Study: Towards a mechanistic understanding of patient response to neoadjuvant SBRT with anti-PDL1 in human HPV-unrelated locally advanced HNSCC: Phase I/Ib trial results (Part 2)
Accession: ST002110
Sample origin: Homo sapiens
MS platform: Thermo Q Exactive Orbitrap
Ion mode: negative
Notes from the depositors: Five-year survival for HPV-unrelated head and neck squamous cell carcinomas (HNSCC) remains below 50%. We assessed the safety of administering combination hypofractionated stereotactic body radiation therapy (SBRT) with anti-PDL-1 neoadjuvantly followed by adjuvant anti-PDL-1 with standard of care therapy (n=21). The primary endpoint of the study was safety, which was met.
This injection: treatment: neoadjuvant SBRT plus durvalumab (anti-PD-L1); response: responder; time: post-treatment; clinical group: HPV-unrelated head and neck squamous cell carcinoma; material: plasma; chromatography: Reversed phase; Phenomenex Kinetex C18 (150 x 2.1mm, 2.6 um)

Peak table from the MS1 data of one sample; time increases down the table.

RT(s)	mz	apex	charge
108	359.065	2.6e4	-
108	288.082	2.6e4	-
108	94.924	1.7e4	-
108	99.044	1.6e4	-
108	229.067	1.2e4	-
108	363.060	1.3e5	1
108	221.067	1.3e5	-
108	267.073	9.9e4	-
108	300.044	8.6e4	-
108	180.102	8.6e4	-
108	144.922	6.8e4	-
108	377.022	6.2e4	1
108	301.041	5.2e4	-
108	485.040	4.5e4	-
108	276.054	4.4e4	-
108	342.000	4.0e4	-
108	160.841	3.3e4	-
108	297.065	3.2e4	-
108	403.913	3.0e4	-
108	339.002	2.9e4	-
108	471.242	2.7e4	-
108	193.086	2.5e4	-
108	283.155	2.3e4	-
108	355.028	2.3e4	-
108	136.039	2.0e4	-
108	312.127	1.8e4	-
108	155.045	1.8e4	-
108	399.186	1.7e4	-
108	180.972	1.5e4	-
108	181.123	1.5e4	-
108	307.065	1.4e4	-
108	222.066	1.3e4	-
108	163.839	1.2e4	-
108	143.045	1.1e4	-
109	205.086	1.3e5	-
109	225.113	1.0e5	-
109	399.919	9.4e4	1
109	363.942	6.9e4	-
109	365.939	5.1e4	-
109	343.140	4.5e4	-
109	171.946	3.7e4	-
109	496.093	3.4e4	-
109	255.822	3.1e4	-
109	257.819	3.0e4	-
109	287.150	2.8e4	-
109	92.927	2.6e4	-
109	265.093	2.3e4	-
109	219.088	9.8e3	-
109	621.328	1.4e5	1
109	269.078	8.8e4	-
109	371.190	4.8e4	-
109	155.865	4.4e4	-
109	211.097	4.2e4	-
109	168.102	4.2e4	-
109	99.924	4.1e4	-
109	482.076	3.9e4	-
109	498.289	2.7e4	-
109	297.134	2.7e4	-
109	76.968	1.9e4	-
109	376.226	1.1e4	-
110	115.919	7.3e4	-
110	165.091	2.2e4	-
110	220.941	1.5e5	-
110	183.138	1.2e5	-
110	146.024	1.0e5	-
110	222.938	9.0e4	-
110	143.107	6.8e4	-
110	590.346	6.6e4	1
110	153.867	6.4e4	-
110	135.044	5.8e4	-
110	237.113	4.0e4	-
110	197.118	2.9e4	-
110	302.073	2.4e4	-
110	343.212	2.1e4	-
110	169.833	2.1e4	-
110	378.102	2.0e4	-
110	295.155	1.9e4	-
110	297.171	1.5e4	-
110	301.202	1.3e4	-
110	357.977	1.1e4	-
110	421.263	1.1e4	-
110	507.223	1.6e5	-
110	199.133	9.2e4	-
110	266.889	9.0e4	-
110	443.141	5.2e4	1
110	578.346	2.8e4	-
110	885.549	2.4e4	1
110	329.109	2.4e4	-
110	123.901	2.1e4	-
110	403.252	2.0e4	-
110	406.131	1.3e4	-
110	380.257	1.2e4	-
110	171.831	1.2e4	-
110	134.864	1.2e4	-
110	284.104	1.2e4	-
110	135.970	1.0e4	-
110	153.091	8.4e3	-
111	188.071	1.7e5	-
111	310.838	8.7e4	-
111	287.186	1.9e4	-
111	167.107	1.7e4	-
111	187.133	1.6e5	1
111	554.346	1.5e5	1
111	195.102	8.6e4	-
111	530.302	8.3e4	1
111	237.098	8.2e4	-
111	149.060	6.6e4	-
111	272.187	6.3e4	-
111	249.113	5.0e4	-
111	608.318	3.3e4	-
111	295.086	3.1e4	-
111	378.241	2.9e4	-
111	160.934	2.2e4	-
111	118.925	2.1e4	-
111	158.911	2.1e4	-
111	167.836	1.9e4	-
111	205.106	1.9e4	-
111	251.113	1.7e4	-
111	335.021	1.6e4	-
111	256.236	1.1e4	-
111	134.024	9.4e3	-
111	137.891	8.9e3	-
112	251.129	3.9e4	-
112	412.966	6.1e4	-
112	165.040	3.7e4	-
112	127.075	1.9e4	-
113	195.810	1.8e5	-
113	144.044	1.6e5	-
113	199.804	1.0e5	-
113	211.133	2.5e4	-
113	209.081	1.7e4	-
113	583.381	1.5e4	-
113	132.899	1.3e4	-
113	281.248	1.0e4	-
113	182.988	1.6e5	-
113	283.104	1.3e5	-
113	278.153	8.1e4	-
113	136.890	8.0e4	-
113	310.164	7.0e4	-
113	161.099	4.5e4	-
113	135.894	3.6e4	-
113	169.122	2.8e4	-
113	558.333	2.7e4	1
113	222.120	2.4e4	-
113	297.119	2.3e4	-
113	223.028	2.3e4	-
113	389.273	2.3e4	-
113	201.801	2.3e4	-
113	405.267	2.1e4	-
113	225.149	2.0e4	-
113	160.910	1.8e4	-
113	164.082	1.6e4	-
113	267.109	1.4e4	-
113	273.074	1.4e4	-
113	209.118	1.4e4	-
113	419.152	1.3e4	-
113	137.071	1.3e4	-
113	349.203	1.2e4	-
113	147.055	1.2e4	-
113	160.105	1.1e4	-
113	141.066	7.7e3	-
114	254.176	4.6e4	-
114	163.075	4.4e4	-
114	329.233	3.2e4	-
114	449.254	6.2e4	-
114	325.166	4.2e4	-
114	227.165	3.0e4	-
114	481.246	9.9e3	-
114	101.034	9.2e3	-
114	102.018	8.8e3	-
114	139.061	8.6e3	-
114	84.021	8.4e3	-
114	119.946	7.3e3	-
114	114.935	7.0e3	-
115	240.160	1.4e5	1
115	263.129	1.2e5	-
115	138.018	1.1e5	-
115	201.149	7.8e4	-
115	135.944	1.7e4	-
115	269.176	1.7e4	-
115	111.055	1.2e4	-
115	566.346	1.8e5	1
115	582.378	4.7e4	-
115	580.362	3.1e4	1
115	831.595	2.9e4	1
115	315.181	2.6e4	-
115	407.282	1.2e4	-
115	844.605	9.2e3	-
116	187.133	1.8e5	-
116	351.203	1.7e5	-
116	802.561	1.5e5	1
116	396.971	1.0e5	-
116	150.001	8.4e4	-
116	804.575	8.0e4	1
116	498.930	7.9e4	-
116	747.566	7.2e4	1
116	398.968	6.9e4	-
116	556.324	4.9e4	-
116	365.164	4.9e4	-
116	828.576	4.3e4	1
116	283.264	3.2e4	-
116	816.576	2.7e4	1
116	482.254	2.6e4	2
116	467.286	2.1e4	-
116	309.153	1.6e4	-
116	792.532	1.5e4	1
116	818.589	1.5e4	-
116	857.675	1.4e4	-
116	761.581	1.3e4	-
116	775.597	1.3e4	-
116	826.561	9.9e3	-
116	271.191	9.8e3	-
116	855.658	9.2e3	-
116	829.643	8.0e3	-
116	430.182	7.8e3	-
116	773.581	6.9e3	-
116	737.538	6.5e3	-
116	619.289	1.1e5	-
116	333.207	9.2e4	-
116	595.289	5.4e4	-
116	357.123	2.3e4	-
116	79.955	1.4e4	-
116	377.290	9.8e3	-
116	489.147	7.0e3	-
117	437.198	1.4e5	-
117	382.955	1.3e5	-
117	384.952	8.5e4	-
117	256.192	4.3e4	-
117	219.088	9.2e3	-
117	123.066	7.9e3	-
117	149.054	7.7e3	-
117	152.082	7.5e3	-
117	327.218	7.4e3	-
117	179.093	6.0e3	-
117	126.066	5.8e3	-
117	352.206	3.2e4	-
117	411.169	2.4e4	-
117	221.103	1.2e4	-
117	290.197	1.2e4	-
117	160.087	6.4e3	-
118	279.164	1.3e5	-
118	480.309	9.9e4	1
118	255.160	6.0e4	-
118	299.198	5.7e4	-
118	129.091	5.3e4	-
118	212.999	4.6e4	-
118	283.191	4.1e4	1
118	152.034	3.8e4	-
118	141.091	3.7e4	-
118	166.993	3.5e4	-
118	272.187	3.2e4	-
118	429.180	3.1e4	-
118	468.289	7.4e3	-
118	196.072	7.0e3	-
118	421.263	6.2e3	-
118	309.174	1.8e5	-
118	215.165	5.1e4	-
118	557.320	4.3e4	-
118	608.318	2.6e4	-
119	530.302	1.6e5	1
119	353.200	9.6e4	-
119	305.216	6.8e4	-
119	433.236	2.0e4	-
119	612.261	2.0e4	1
119	183.010	1.4e4	-
119	165.091	1.8e5	1
119	199.133	7.8e4	1
119	323.190	3.2e4	-
119	305.197	2.7e4	-
119	366.166	9.7e3	-
119	383.175	5.4e3	-
120	270.208	7.3e4	-
120	367.215	1.6e4	-
120	112.987	1.1e4	-
120	285.207	1.1e4	-
120	257.176	5.4e4	1
120	307.195	4.9e4	-
120	177.091	1.2e4	-
120	834.530	9.5e3	1
121	757.915	7.2e3	-
121	455.267	6.0e3	-
121	580.362	1.1e5	1
121	391.286	2.5e4	-
121	788.545	1.1e4	-
121	343.212	8.9e3	-
122	830.592	6.0e4	-
122	810.530	4.4e4	1
122	854.591	3.6e4	-
122	556.318	3.3e4	-
122	583.337	1.3e4	-
122	268.192	1.3e4	-
122	341.174	1.2e4	-
122	558.314	9.1e3	-
122	852.576	8.3e3	-
122	131.060	7.6e3	-
122	232.084	6.8e3	-
122	253.121	6.4e3	-
122	163.098	6.2e3	-
122	125.054	5.5e3	-
122	803.626	5.2e3	-
122	856.604	1.1e4	-
122	367.261	6.8e3	-
122	820.561	6.5e3	-
123	213.149	4.4e4	-
123	316.739	1.1e4	-
123	278.116	6.7e3	-
123	143.107	5.4e4	-
123	443.242	1.0e4	-
125	129.031	3.6e4	-
126	227.165	7.4e4	-
126	282.207	3.2e4	-
127	365.264	2.3e4	-
128	157.122	1.6e5	-
128	99.990	1.4e5	-
128	459.202	6.8e4	-
129	147.019	5.3e4	-
129	193.035	4.5e4	-
129	220.046	2.2e4	-
129	243.100	2.9e4	-
129	149.082	2.7e4	-
129	84.019	2.6e4	-
130	226.061	3.0e4	-
130	148.070	2.8e4	-
130	249.089	2.8e4	-
130	139.050	2.5e4	-
131	96.008	1.8e5	-
131	104.011	1.5e5	-
131	106.016	1.4e5	-
131	133.027	1.4e5	-
131	149.022	5.9e4	-
131	92.013	4.6e4	-
131	136.033	3.4e4	-
131	128.024	1.5e5	-
131	66.016	8.4e4	-
131	117.032	4.1e4	-
132	209.046	3.1e4	-
132	453.271	1.4e5	-
132	196.026	1.4e5	-
132	208.026	7.4e4	-
132	136.998	5.0e4	-
132	205.036	4.2e4	-
132	114.018	4.1e4	-
132	123.006	1.8e5	-
132	96.019	1.7e5	-
132	115.014	1.6e5	-
132	100.014	1.6e5	-
132	109.998	1.6e5	-
132	121.003	1.4e5	-
132	84.008	1.3e5	-
132	126.030	1.3e5	-
132	139.025	1.2e5	-
132	85.003	1.1e5	-
132	167.020	1.1e5	-
132	174.030	1.1e5	-
132	75.007	1.0e5	-
132	105.019	9.9e4	-
132	137.022	8.9e4	-
132	106.027	8.5e4	-
132	179.020	8.1e4	-
132	180.040	7.6e4	-
132	109.014	7.0e4	-
132	127.014	6.5e4	-
132	100.003	6.4e4	-
132	124.998	6.3e4	-
132	109.027	6.2e4	-
132	113.034	5.6e4	-
132	166.025	5.5e4	-
132	139.014	5.2e4	-
132	173.029	5.0e4	-
132	83.995	4.9e4	-
132	154.025	4.8e4	-
132	83.000	4.4e4	-
132	110.011	4.1e4	-
133	79.029	1.7e5	-
133	181.051	1.6e5	-
133	185.033	1.2e5	-
133	165.020	1.2e5	-
133	125.034	9.3e4	-
133	173.009	7.9e4	-
133	199.025	7.6e4	-
133	197.034	7.3e4	-
133	117.008	7.1e4	-
133	189.052	7.0e4	-
133	152.009	6.5e4	-
133	147.006	6.0e4	-
133	127.016	5.9e4	-
133	213.041	5.3e4	-
133	175.036	5.1e4	-
133	182.034	5.0e4	-
133	143.018	4.9e4	-
133	157.026	4.6e4	-
133	263.080	4.3e4	-
133	186.030	4.3e4	-
133	196.038	4.3e4	-
133	181.015	4.1e4	-
133	81.008	3.9e4	-
133	249.064	3.8e4	-
133	151.014	3.7e4	-
133	229.084	8.0e4	-
133	170.022	7.1e4	-
